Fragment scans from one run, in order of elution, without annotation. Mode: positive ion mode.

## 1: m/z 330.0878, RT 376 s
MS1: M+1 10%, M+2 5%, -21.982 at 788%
<mass_to_charge>98.025 144.009 151.050 152.038 184.014 191.048 201.038 205.063 210.029 217.067 237.038 251.075 255.050 256.034 267.052 273.056 278.086 279.069 285.062 312.073 313.061 330.091</mass_to_charge>
<I>9.7 7.1 12.7 32.1 8.8 9.3 94.5 8.2 6.2 7.1 22.9 7.7 25.0 21.4 12.9 18.9 16.5 11.8 100.0 49.5 46.2 92.0</I>

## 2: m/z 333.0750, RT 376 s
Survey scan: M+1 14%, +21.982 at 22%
<mass_to_charge>97.028 108.046 121.992 130.053 136.064 140.008 152.043 158.089 168.004 168.986 185.103 186.014 191.046 201.038 203.035 204.028 210.033 255.054 256.038 285.071 313.061 330.089</mass_to_charge>
<I>4.6 7.0 7.0 4.6 9.3 20.2 4.6 4.6 17.1 4.6 4.6 100.0 4.6 9.3 4.6 4.6 4.6 4.6 11.6 14.9 14.2 13.6</I>

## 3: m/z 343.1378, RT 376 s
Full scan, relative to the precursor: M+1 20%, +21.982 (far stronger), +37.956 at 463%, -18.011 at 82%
<mass_to_charge>61.029 69.033 70.068 71.052 84.083 85.031 91.041 97.028 101.025 112.047 126.088 127.094 136.072 138.051 140.008 145.045 150.110 151.050 155.089 163.072 168.003 186.016</mass_to_charge>
<I>40.0 20.0 40.0 20.0 20.0 100.0 60.0 20.0 20.0 20.0 20.0 60.0 20.0 20.0 20.0 20.0 20.0 40.0 20.0 20.0 20.0 40.0</I>

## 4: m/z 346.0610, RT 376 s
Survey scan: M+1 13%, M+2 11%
<mass_to_charge>70.069 98.986 168.004 173.009 181.039 182.065 183.013 193.041 199.973 204.052 217.003 217.985 222.006 225.028 227.024 238.056 239.033 245.127 253.016 267.045 284.045 311.068</mass_to_charge>
<I>33.7 100.0 33.7 84.3 33.7 33.7 33.7 33.7 84.3 33.7 67.5 33.7 33.7 33.7 50.6 33.7 33.7 33.7 33.7 33.7 33.7 33.7</I>

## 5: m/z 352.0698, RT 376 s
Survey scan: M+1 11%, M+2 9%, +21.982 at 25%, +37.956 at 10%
<mass_to_charge>70.986 76.025 86.099 120.007 143.123 159.085 162.027 174.023 205.994 223.019 239.039 241.106 257.065 259.024 277.030 278.013 289.043 301.062 307.051 310.159 335.040 352.070</mass_to_charge>
<I>22.3 22.3 33.5 33.5 22.3 22.3 22.3 22.3 33.5 100.0 33.5 22.3 22.3 22.3 22.3 22.3 22.3 44.7 33.5 22.3 44.7 44.7</I>

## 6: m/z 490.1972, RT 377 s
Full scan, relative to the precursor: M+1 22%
<mass_to_charge>84.046 85.031 102.057 130.053 148.065</mass_to_charge>
<I>11.1 6.0 8.3 19.0 100.0</I>

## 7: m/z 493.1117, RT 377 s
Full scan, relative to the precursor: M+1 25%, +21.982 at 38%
<mass_to_charge>148.065 346.054</mass_to_charge>
<I>8.9 100.0</I>

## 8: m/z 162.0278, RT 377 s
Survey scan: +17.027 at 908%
<mass_to_charge>41.038 43.019 44.051 45.059 45.976 47.970 54.921 56.895 57.038 58.067 59.075 59.891 60.084 61.033 62.981 67.922 78.987 85.031 86.996 102.094 103.045 116.032</mass_to_charge>
<I>5.3 82.3 10.6 10.6 5.3 5.3 4.5 4.5 15.8 15.8 10.6 5.3 76.4 5.3 4.5 4.5 5.3 60.3 5.3 77.8 100.0 5.3</I>

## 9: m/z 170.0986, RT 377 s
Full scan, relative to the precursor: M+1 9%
<mass_to_charge>56.050 68.051 81.049 82.068 83.063 95.063 96.071 97.080 109.079 124.090</mass_to_charge>
<I>13.0 9.3 7.0 5.8 59.2 9.3 41.6 15.2 18.4 100.0</I>

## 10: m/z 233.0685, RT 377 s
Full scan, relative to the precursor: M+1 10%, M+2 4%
<mass_to_charge>49.941 56.050 58.993 69.022 76.024 81.046 83.063 84.046 86.067 86.990 95.063 96.071 102.056 104.075 109.076 124.090 141.053 142.049 146.028 170.089 187.060 233.065</mass_to_charge>
<I>8.3 16.6 25.0 8.3 33.3 25.0 50.3 100.0 16.6 16.6 16.6 77.8 16.6 16.6 16.6 82.4 33.3 25.0 25.0 16.6 16.6 16.6</I>

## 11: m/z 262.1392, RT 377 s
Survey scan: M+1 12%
<mass_to_charge>60.083 85.030 101.027 103.042 144.105 184.976 262.137</mass_to_charge>
<I>16.2 100.0 11.2 7.4 9.6 6.6 9.3</I>

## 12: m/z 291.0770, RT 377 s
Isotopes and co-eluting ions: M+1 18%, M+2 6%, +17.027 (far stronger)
<mass_to_charge>56.052 57.034 58.068 58.890 59.070 70.064 84.049 85.029 86.990 116.020 130.053 142.039 144.019 162.027 171.997 184.975 188.063 198.066 199.066 216.031 227.058 245.072</mass_to_charge>
<I>25.1 12.6 100.0 12.6 62.9 12.6 25.1 37.7 37.7 81.7 50.3 62.9 25.1 37.7 25.1 25.1 37.7 25.1 37.7 25.1 25.1 80.5</I>

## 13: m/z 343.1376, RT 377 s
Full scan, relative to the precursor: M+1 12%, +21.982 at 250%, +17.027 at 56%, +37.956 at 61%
<mass_to_charge>58.998 60.980 70.068 73.032 76.027 78.021 84.046 85.030 87.044 91.041 97.031 103.041 115.041 122.073 127.045 130.050 143.044 145.052 150.112 165.027 209.948 240.242</mass_to_charge>
<I>25.0 25.0 50.0 50.0 25.0 75.0 50.0 75.0 25.0 100.0 25.0 25.0 25.0 25.0 50.0 25.0 25.0 50.0 50.0 75.0 50.0 50.0</I>

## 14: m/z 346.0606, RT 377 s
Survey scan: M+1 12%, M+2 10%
<mass_to_charge>70.068 97.996 98.989 102.057 124.014 168.004 173.012 181.037 183.013 193.031 199.977 207.012 209.016 217.007 222.069 225.025 227.022 238.058 239.029 245.120 253.018 283.022</mass_to_charge>
<I>27.5 27.5 55.1 27.5 27.5 27.5 41.3 41.3 55.1 41.3 68.8 27.5 27.5 68.8 27.5 27.5 100.0 55.1 27.5 41.3 27.5 55.1</I>

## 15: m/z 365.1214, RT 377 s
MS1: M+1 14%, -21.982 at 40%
<mass_to_charge>58.998 70.060 76.023 84.048 85.047 92.001 108.113 114.048 116.015 130.056 133.046 136.062 142.036 162.025 179.057 185.045 199.082 203.063 236.078 305.094 346.104 347.111</mass_to_charge>
<I>9.3 9.3 46.7 18.7 9.3 9.3 9.3 9.3 9.3 18.7 46.7 9.3 18.7 72.0 37.3 18.7 46.7 37.3 18.7 46.7 18.7 100.0</I>

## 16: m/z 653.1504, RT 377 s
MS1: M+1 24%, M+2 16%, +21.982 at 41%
<mass_to_charge>179.057 308.106 346.054 524.102 635.135 653.151</mass_to_charge>
<I>17.4 54.0 100.0 13.1 16.4 98.6</I>

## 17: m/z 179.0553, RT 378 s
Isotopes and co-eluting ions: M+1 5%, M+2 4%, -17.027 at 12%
<mass_to_charge>44.053 57.031 58.997 68.049 70.068 74.022 76.024 77.005 86.996 88.024 110.045 115.059 116.023 119.142 120.066 137.089 173.097 173.219</mass_to_charge>
<I>4.5 4.5 100.0 4.5 8.9 4.5 91.7 4.5 8.9 4.5 4.5 4.5 4.5 4.5 4.5 8.9 4.5 4.5</I>

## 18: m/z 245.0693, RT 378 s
<mass_to_charge>44.050 58.995 70.067 71.051 80.055 82.036 84.052 88.042 99.032 102.057 102.975 108.049 109.056 114.037 115.868 116.076 124.026 124.998 132.070 142.036 145.104 145.938</mass_to_charge>
<I>8.7 8.7 43.6 8.7 26.1 8.7 26.1 17.4 8.7 17.4 8.7 26.1 8.7 34.9 8.7 17.4 8.7 8.7 8.7 100.0 8.7 8.7</I>

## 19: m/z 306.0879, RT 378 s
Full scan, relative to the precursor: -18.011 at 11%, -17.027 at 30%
<mass_to_charge>74.010 76.040 83.063 84.048 85.043 92.020 104.036 112.040 113.036 130.053 131.049 140.020 158.033 160.010 169.066 177.038 181.064 185.041 186.029 197.046 231.050 243.052</mass_to_charge>
<I>19.2 26.5 11.5 15.4 26.7 19.2 11.5 31.5 33.8 88.8 62.4 15.4 19.2 11.5 11.5 100.0 38.9 20.8 46.8 15.4 11.5 47.4</I>

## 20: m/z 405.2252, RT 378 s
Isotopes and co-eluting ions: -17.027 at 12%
<mass_to_charge>70.065 74.063 76.030 78.021 79.025 84.043 112.089 115.090 116.076 158.098 162.029 175.126 179.055 213.097 227.115 233.069 245.131 259.153 302.135 308.098 387.218 405.224</mass_to_charge>
<I>44.6 13.4 5.6 5.6 5.6 5.6 14.6 7.5 7.5 11.8 7.5 21.8 17.5 7.5 7.5 9.4 7.5 25.1 7.5 19.6 11.3 100.0</I>

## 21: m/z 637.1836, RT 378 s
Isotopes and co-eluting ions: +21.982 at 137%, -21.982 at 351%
<mass_to_charge>308.103 330.084</mass_to_charge>
<I>19.3 100.0</I>

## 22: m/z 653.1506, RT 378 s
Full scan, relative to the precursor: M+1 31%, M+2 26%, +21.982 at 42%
<mass_to_charge>330.081 346.047 364.063 524.102 635.142 653.151</mass_to_charge>
<I>12.5 91.2 4.1 9.2 14.0 100.0</I>

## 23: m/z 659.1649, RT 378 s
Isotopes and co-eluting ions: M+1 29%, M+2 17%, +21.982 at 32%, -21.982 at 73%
<mass_to_charge>330.086 346.054 352.070 653.147 659.166</mass_to_charge>
<I>8.4 5.7 100.0 6.8 6.0</I>

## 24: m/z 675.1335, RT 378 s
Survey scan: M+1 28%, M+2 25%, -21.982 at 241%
<mass_to_charge>156.086 302.057 348.083 368.034 386.052 400.044 496.044 514.064 520.111 535.098 546.090 649.127 657.118</mass_to_charge>
<I>7.4 7.4 7.4 100.0 7.4 7.4 14.8 28.2 11.1 7.4 11.1 89.5 18.5</I>

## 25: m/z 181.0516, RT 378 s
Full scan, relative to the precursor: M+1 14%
<mass_to_charge>54.986 71.958 98.979</mass_to_charge>
<I>8.5 5.1 100.0</I>

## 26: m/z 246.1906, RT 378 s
<mass_to_charge>70.067 71.953 84.084 98.100 98.977 114.040 121.995 129.107 130.088 147.119 183.159</mass_to_charge>
<I>8.6 5.8 100.0 5.8 19.6 8.6 5.8 8.6 5.8 5.8 5.8</I>

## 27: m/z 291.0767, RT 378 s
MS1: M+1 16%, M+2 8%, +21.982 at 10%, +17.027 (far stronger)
<mass_to_charge>41.040 58.066 58.997 75.020 84.048 86.994 116.020 141.051 142.039 143.056 144.016 162.022 182.067 187.066 188.053 199.058 215.055 216.058 237.096 245.078 273.119 291.075</mass_to_charge>
<I>8.6 73.8 34.4 8.6 25.8 17.2 49.0 17.2 100.0 17.2 34.4 17.2 17.2 17.2 17.2 17.2 17.2 25.8 17.2 25.8 17.2 17.2</I>

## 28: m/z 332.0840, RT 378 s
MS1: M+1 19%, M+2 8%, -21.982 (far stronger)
<mass_to_charge>60.083 70.067 86.100 104.109 116.079 123.067 125.003 136.065 152.041 166.070 184.079 185.101 193.054 202.035 203.037 239.076 257.044 275.069 287.063 314.072 315.054 332.083</mass_to_charge>
<I>4.5 6.8 11.3 100.0 4.5 4.5 11.3 9.1 4.5 4.5 19.0 4.5 4.5 4.5 6.8 4.5 9.1 6.8 20.5 9.1 6.8 21.9</I>

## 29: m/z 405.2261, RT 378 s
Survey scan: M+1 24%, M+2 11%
<mass_to_charge>70.067 74.060 104.108 112.092 113.078 115.093 116.076 144.085 158.096 162.025 175.122 179.053 213.095 227.107 233.069 241.141 245.136 259.153 308.103 352.175 387.210 405.224</mass_to_charge>
<I>28.0 12.6 4.6 4.6 4.6 5.8 4.6 5.8 19.2 5.8 32.1 10.8 12.0 9.5 8.9 4.6 5.8 14.8 8.9 9.2 15.9 100.0</I>

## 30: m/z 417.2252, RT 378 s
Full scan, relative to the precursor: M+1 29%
<mass_to_charge>46.066 70.067 88.041 100.042 115.089 116.071 133.109 140.123 158.098 203.159 213.091 215.071 231.106 232.098 255.119 273.130 330.135 347.174 372.171 399.212 405.224 417.228</mass_to_charge>
<I>6.3 5.8 5.1 2.8 2.8 7.8 2.8 3.7 5.8 25.0 3.7 3.7 3.7 2.8 5.6 6.4 3.7 2.8 2.8 3.7 8.5 100.0</I>

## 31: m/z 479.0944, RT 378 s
<mass_to_charge>203.157 328.044 346.047 417.225</mass_to_charge>
<I>4.4 5.8 100.0 7.9</I>

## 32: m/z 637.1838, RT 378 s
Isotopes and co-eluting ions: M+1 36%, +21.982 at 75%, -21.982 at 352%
<mass_to_charge>330.084 346.047</mass_to_charge>
<I>100.0 4.9</I>

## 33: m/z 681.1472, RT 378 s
<mass_to_charge>136.065 250.100 302.057 374.049 400.041 496.062 497.137 514.080 524.089 535.072 608.419 631.114 649.141 666.148</mass_to_charge>
<I>4.3 4.3 6.4 100.0 4.3 4.3 4.3 27.2 4.3 4.3 4.3 4.3 41.9 4.3</I>

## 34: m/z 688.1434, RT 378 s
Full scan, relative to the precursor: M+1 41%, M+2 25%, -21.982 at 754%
<mass_to_charge>173.055 232.085 250.102 296.964 314.974 341.063 346.052 370.062 374.058 422.021 439.050 518.042 535.076 536.051 553.095 568.132 573.137 628.187 671.112 681.110 681.371 688.138</mass_to_charge>
<I>6.1 12.1 57.7 12.1 12.1 50.3 18.2 12.1 18.2 12.1 12.1 24.3 12.1 18.2 18.2 12.1 12.1 12.1 71.7 12.1 12.1 100.0</I>

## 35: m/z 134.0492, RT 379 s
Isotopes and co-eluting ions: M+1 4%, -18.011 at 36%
<mass_to_charge>43.020 46.031 70.031 74.027 88.044</mass_to_charge>
<I>36.2 21.4 34.2 100.0 11.5</I>

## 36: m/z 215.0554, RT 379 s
<mass_to_charge>43.018 46.031 58.068 70.030 70.977 72.087 74.027 88.045 98.008 98.978 106.926 112.059 116.056 119.050 122.076 135.036 150.934 152.878 173.099 177.073</mass_to_charge>
<I>4.3 4.3 8.5 52.9 4.3 4.3 100.0 12.8 8.5 4.3 4.3 4.3 4.3 4.3 4.3 4.3 4.3 4.3 4.3 4.3</I>

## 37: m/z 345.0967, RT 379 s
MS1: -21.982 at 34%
<mass_to_charge>69.032 70.064 83.062 85.030 86.065 98.994 154.984 165.996 168.012 173.097 178.999 181.995 196.030 203.045 209.999 212.005 215.144 283.032 284.030 300.070 310.062 328.072</mass_to_charge>
<I>12.0 12.0 12.0 23.9 12.0 12.0 35.9 23.9 100.0 35.9 35.9 59.8 23.9 23.9 23.9 35.9 23.9 23.9 35.9 23.9 35.9 23.9</I>

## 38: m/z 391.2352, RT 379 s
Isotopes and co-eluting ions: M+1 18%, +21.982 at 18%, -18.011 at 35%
<mass_to_charge>58.066 71.087 74.064 84.084 98.096 111.102 116.073 129.104 130.093 144.071 147.115 149.027 154.049 199.111 212.147 213.130 227.111 230.160 248.170 296.170 355.215 373.218</mass_to_charge>
<I>5.6 5.6 27.9 16.7 5.6 5.6 5.6 27.9 16.7 5.6 27.9 100.0 5.6 11.2 16.7 11.2 11.2 11.2 27.9 11.2 11.2 16.7</I>

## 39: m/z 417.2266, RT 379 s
<mass_to_charge>46.065 70.067 72.085 86.099 88.042 100.046 115.092 116.071 133.106 140.123 141.110 158.094 203.157 212.120 213.097 215.067 231.117 232.100 255.128 273.128 347.172 417.228</mass_to_charge>
<I>16.5 8.2 1.9 1.9 4.8 2.9 2.9 9.7 2.9 2.9 1.9 5.4 27.9 2.9 2.9 3.8 1.9 1.9 2.9 7.9 5.5 100.0</I>

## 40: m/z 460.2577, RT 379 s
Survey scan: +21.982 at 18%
<mass_to_charge>55.055 70.069 71.051 72.085 113.916 115.080 118.086 129.109 130.093 134.048 147.119 153.071 156.027 176.108 189.165 215.080 228.178 239.142 246.191 273.138 286.152 417.236</mass_to_charge>
<I>8.1 24.2 8.1 40.3 8.1 8.1 8.1 32.3 16.1 8.1 40.3 8.1 8.1 8.1 8.1 16.1 16.1 16.1 55.7 24.2 16.1 100.0</I>

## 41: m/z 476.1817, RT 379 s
<mass_to_charge>85.031 88.040 91.042 116.038 127.042 134.048 145.050 163.063</mass_to_charge>
<I>16.8 12.9 9.2 13.8 5.7 100.0 16.2 48.7</I>

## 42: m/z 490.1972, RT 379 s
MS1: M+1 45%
<mass_to_charge>84.046 102.059 130.053 147.081 148.066</mass_to_charge>
<I>11.5 17.8 8.7 6.2 100.0</I>

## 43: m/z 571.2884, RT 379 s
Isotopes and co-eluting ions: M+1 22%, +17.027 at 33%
<mass_to_charge>102.059 130.059 148.063 180.095 229.123 234.087 276.170 308.103 313.955 371.033 533.952 535.277 546.958 555.835</mass_to_charge>
<I>9.2 4.6 18.4 100.0 4.6 4.6 4.6 4.6 4.6 4.6 4.6 4.6 9.2 4.6</I>

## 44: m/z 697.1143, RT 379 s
<mass_to_charge>140.025 156.157 177.047 179.053 183.805 211.153 243.015 306.091 322.176 349.086 355.088 390.030 484.140 519.070 530.020 538.133 542.085 568.055 595.164 613.174 613.314 645.059</mass_to_charge>
<I>16.3 16.3 16.3 16.3 16.3 16.3 16.3 16.3 16.3 16.3 48.8 100.0 32.6 16.3 16.3 16.3 16.3 16.3 16.3 32.6 16.3 16.3</I>

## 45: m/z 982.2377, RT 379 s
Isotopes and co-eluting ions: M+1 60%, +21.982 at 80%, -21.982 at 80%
<mass_to_charge>330.084 390.027 675.134 676.186 697.114</mass_to_charge>
<I>12.4 6.2 100.0 6.2 6.2</I>

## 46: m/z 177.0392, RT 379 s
<mass_to_charge>70.068 71.071 85.041 113.075 114.078</mass_to_charge>
<I>58.1 100.0 4.3 6.3 17.2</I>

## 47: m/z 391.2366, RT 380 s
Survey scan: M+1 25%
<mass_to_charge>57.072 70.067 71.071 74.062 84.083 86.099 101.110 114.074 116.073 129.109 130.093 139.090 144.068 147.120 149.031 155.122 227.111 230.158 248.168 355.210 373.224 391.239</mass_to_charge>
<I>11.9 23.9 23.9 86.9 77.8 11.9 17.9 11.9 23.9 100.0 33.8 11.9 11.9 54.8 79.0 11.9 23.9 29.8 84.7 34.7 32.1 64.5</I>

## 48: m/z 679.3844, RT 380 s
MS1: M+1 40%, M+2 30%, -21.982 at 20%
<mass_to_charge>129.103 161.134 176.982 179.050 184.075 187.164 212.145 255.104 273.119 308.111 309.103 325.025 330.089 371.012 372.019 391.244 408.189 428.042 436.189 524.077 532.293 679.381</mass_to_charge>
<I>3.6 1.2 1.2 2.4 1.2 1.2 1.2 2.4 2.4 3.6 2.4 3.6 2.4 2.4 3.6 2.4 2.4 2.4 2.4 2.4 3.6 100.0</I>

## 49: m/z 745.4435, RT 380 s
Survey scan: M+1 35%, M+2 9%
<mass_to_charge>244.175 357.268 389.176 474.277 502.279 679.388 745.450</mass_to_charge>
<I>4.3 0.9 0.9 0.6 1.2 0.6 100.0</I>

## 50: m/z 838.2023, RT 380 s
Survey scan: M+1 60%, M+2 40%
<mass_to_charge>229.108 308.096 330.086 331.185 363.200 410.034 428.050 429.165 474.274 497.924 504.070 508.035 522.559 599.344 691.138 705.122 745.430 790.913 802.420 838.197</mass_to_charge>
<I>14.6 9.0 4.5 50.7 4.5 4.5 12.8 6.7 4.5 4.5 4.5 4.5 4.5 4.5 4.5 6.7 100.0 4.5 4.5 72.8</I>

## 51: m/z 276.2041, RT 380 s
<mass_to_charge>44.052 58.066 70.071 74.064 84.048 100.078 102.096 110.067 112.095 116.077 130.056 146.091 147.083 156.079 158.098 175.126 223.126 223.256 225.895 226.087 232.143 276.200</mass_to_charge>
<I>29.4 29.4 58.7 58.7 29.4 58.7 90.9 29.4 29.4 44.1 29.4 100.0 29.4 29.4 44.1 58.7 29.4 29.4 29.4 29.4 29.4 29.4</I>

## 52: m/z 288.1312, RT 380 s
<mass_to_charge>57.033 61.030 70.071 72.083 80.002 83.065 84.047 85.042 93.044 95.066 97.032 98.977 100.081 102.060 110.074 116.071 123.058 141.053 156.083 156.988 158.100 185.041</mass_to_charge>
<I>4.0 4.0 12.1 4.0 4.0 8.0 4.0 4.0 4.0 8.0 4.0 4.0 4.0 4.0 100.0 8.0 8.0 8.0 87.7 8.0 8.0 23.5</I>

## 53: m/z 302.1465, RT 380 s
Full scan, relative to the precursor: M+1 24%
<mass_to_charge>45.972 68.050 70.068 71.058 75.040 84.049 86.065 87.098 96.055 98.983 100.113 102.057 110.080 112.034 132.069 136.041 143.083 156.083 171.082 187.112 245.120 285.118</mass_to_charge>
<I>4.0 4.0 21.8 4.0 4.0 4.0 100.0 4.0 4.0 8.0 4.0 4.0 8.0 4.0 16.1 8.0 82.6 12.0 12.0 8.0 20.1 8.0</I>

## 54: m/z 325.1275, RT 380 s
<mass_to_charge>61.029 73.031 82.065 84.046 85.035 86.064 91.045 97.032 102.070 110.079 113.039 126.034 127.045 130.053 131.036 132.077 138.061 143.088 145.051 147.972 151.055 298.825</mass_to_charge>
<I>25.0 50.0 25.0 50.0 50.0 50.0 75.0 50.0 25.0 25.0 25.0 25.0 25.0 75.0 25.0 25.0 25.0 100.0 25.0 25.0 25.0 50.0</I>

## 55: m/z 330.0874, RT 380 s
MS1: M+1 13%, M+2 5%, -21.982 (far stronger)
<mass_to_charge>98.023 144.014 152.039 167.048 176.022 184.005 191.046 201.042 205.065 237.040 239.072 251.070 255.052 256.038 267.054 273.070 278.081 279.069 285.064 312.072 313.059 330.091</mass_to_charge>
<I>4.5 5.5 27.6 7.1 4.5 7.6 5.0 53.9 10.0 16.7 7.5 6.5 12.8 14.2 5.1 10.1 16.5 6.5 100.0 29.7 38.9 80.1</I>

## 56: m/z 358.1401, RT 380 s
<mass_to_charge>60.084 86.100 104.111 125.006 152.038 166.068 175.065 184.079 201.034 255.050 285.066 312.075 313.061 330.094</mass_to_charge>
<I>5.1 15.4 100.0 6.8 8.5 5.1 6.8 83.2 10.1 5.1 11.4 6.8 10.1 9.9</I>

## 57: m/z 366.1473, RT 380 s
<mass_to_charge>59.064 60.046 76.045 84.047 85.028 91.042 97.032 99.029 112.043 116.019 117.040 127.048 130.053 134.035 145.053 162.027 163.075 168.057 202.051 219.051 220.073 306.113</mass_to_charge>
<I>14.4 14.4 14.4 14.4 28.8 28.8 14.4 14.4 28.8 14.4 28.8 14.4 44.1 21.6 28.8 14.4 21.6 21.6 21.6 36.0 100.0 21.6</I>

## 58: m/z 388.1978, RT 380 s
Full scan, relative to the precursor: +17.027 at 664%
<mass_to_charge>46.067 55.057 70.071 71.088 83.054 89.059 101.063 111.056 113.027 115.041 117.037 127.038 129.060 133.090 156.083 199.080 218.157 242.071 243.100 259.090 279.163 366.128</mass_to_charge>
<I>23.1 5.8 11.6 17.4 11.6 11.6 17.4 5.8 5.8 36.5 5.8 5.8 100.0 17.4 11.6 28.9 17.4 17.4 11.6 11.6 11.6 23.1</I>

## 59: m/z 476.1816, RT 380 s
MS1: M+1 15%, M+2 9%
<mass_to_charge>74.024 85.029 88.041 91.041 97.031 116.038 134.050 145.055 163.066 330.078</mass_to_charge>
<I>5.2 10.7 11.8 5.2 5.2 17.6 100.0 15.3 47.5 5.2</I>

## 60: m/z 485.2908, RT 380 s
<mass_to_charge>70.070 72.083 80.902 85.039 116.041 129.109 130.053 134.051 145.068 147.085 148.061 160.090 163.065 181.050 222.140 240.142 246.166 321.210 339.215 352.054 357.228 485.297</mass_to_charge>
<I>8.3 24.9 8.3 16.6 8.3 16.6 8.3 24.9 8.3 24.9 8.3 8.3 16.6 16.6 16.6 33.1 16.6 24.9 33.1 33.1 16.6 100.0</I>

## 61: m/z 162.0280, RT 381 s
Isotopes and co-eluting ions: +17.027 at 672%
<mass_to_charge>43.021 45.060 57.038 58.067 59.075 60.082 78.986 85.033 102.096 103.042</mass_to_charge>
<I>26.9 11.9 11.9 19.8 11.9 100.0 7.9 94.8 52.5 53.0</I>

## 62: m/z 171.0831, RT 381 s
<mass_to_charge>42.038 46.065 55.057 56.051 57.036 60.084 68.053 69.045 70.031 72.046 82.041 83.059 84.067 95.064 96.071 97.077 98.083 109.083 110.083 124.089 125.094 126.083</mass_to_charge>
<I>5.5 5.5 5.5 5.5 5.5 11.1 22.2 5.5 5.5 16.7 11.1 27.7 22.2 11.1 22.2 37.6 27.7 11.1 27.7 11.1 100.0 11.1</I>

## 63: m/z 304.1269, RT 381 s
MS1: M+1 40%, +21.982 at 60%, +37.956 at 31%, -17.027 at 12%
<mass_to_charge>60.043 84.046 101.074 126.053 129.072 130.055 134.051 143.083</mass_to_charge>
<I>8.1 100.0 6.1 6.1 4.9 4.9 6.1 11.9</I>

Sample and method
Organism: Homo sapiens
MS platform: ABI Sciex 6600 TripleTOF
Preparation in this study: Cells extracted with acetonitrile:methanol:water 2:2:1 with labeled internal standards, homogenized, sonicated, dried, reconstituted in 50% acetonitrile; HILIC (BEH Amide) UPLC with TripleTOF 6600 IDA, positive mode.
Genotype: YEATS5 knockdown
Strain: MCF-7
Material: breast cancer cells
Sample: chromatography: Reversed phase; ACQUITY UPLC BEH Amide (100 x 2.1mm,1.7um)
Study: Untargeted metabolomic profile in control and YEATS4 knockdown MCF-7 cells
